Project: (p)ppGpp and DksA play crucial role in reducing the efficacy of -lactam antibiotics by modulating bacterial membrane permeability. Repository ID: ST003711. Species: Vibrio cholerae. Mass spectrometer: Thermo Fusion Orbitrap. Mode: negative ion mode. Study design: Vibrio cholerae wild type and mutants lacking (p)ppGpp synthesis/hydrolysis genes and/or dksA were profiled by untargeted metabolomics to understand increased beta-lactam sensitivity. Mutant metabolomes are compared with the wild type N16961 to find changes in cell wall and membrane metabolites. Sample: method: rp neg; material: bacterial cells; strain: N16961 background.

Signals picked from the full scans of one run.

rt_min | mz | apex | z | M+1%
10.90 | 502.9951 | 6.5e3 | - | -
10.90 | 344.9968 | 6.2e3 | - | -
10.90 | 579.0081 | 5.7e3 | - | -
10.90 | 563.0325 | 5.7e3 | - | -
10.90 | 551.0134 | 5.3e3 | - | -
10.90 | 466.9959 | 5.2e3 | - | -
10.90 | 387.1146 | 5.2e3 | - | -
10.90 | 629.0244 | 4.9e3 | - | -
10.90 | 613.0290 | 4.8e3 | - | -
10.90 | 565.0481 | 4.8e3 | - | -
10.90 | 543.0089 | 4.6e3 | - | -
10.90 | 657.0183 | 4.1e3 | - | -
10.92 | 309.2439 | 2.3e4 | - | -
10.92 | 464.2784 | 2.0e4 | - | -
10.92 | 288.9919 | 8.2e3 | - | -
10.92 | 143.0348 | 5.5e3 | - | -
10.92 | 762.4023 | 5.2e3 | - | -
10.92 | 442.9949 | 4.4e3 | - | -
10.95 | 725.4726 | 1.8e4 | 1 | 57
10.95 | 956.6629 | 1.1e4 | - | -
10.95 | 483.0084 | 8.2e3 | - | -
10.95 | 90.9936 | 6.5e3 | - | -
10.95 | 401.0417 | 5.0e3 | - | -
10.95 | 511.0013 | 4.5e3 | - | -
10.95 | 205.0293 | 4.2e3 | - | -
10.98 | 361.1670 | 2.8e4 | - | -
10.98 | 325.2543 | 2.6e4 | - | -
10.98 | 421.2362 | 2.4e4 | - | -
11.01 | 335.1898 | 2.6e4 | - | -
11.01 | 321.2207 | 2.3e4 | - | -
11.01 | 573.3318 | 2.2e4 | - | -
11.01 | 323.6287 | 1.7e4 | - | -
11.01 | 326.7514 | 1.7e4 | - | -
11.01 | 369.3007 | 9.3e3 | - | -
11.01 | 326.1144 | 5.4e3 | - | -
11.04 | 728.4487 | 1.0e4 | - | -
11.04 | 112.4394 | 7.5e3 | - | -
11.04 | 81.4214 | 7.3e3 | - | -
11.04 | 395.1674 | 4.8e3 | - | -
11.04 | 79.5153 | 3.9e3 | - | -
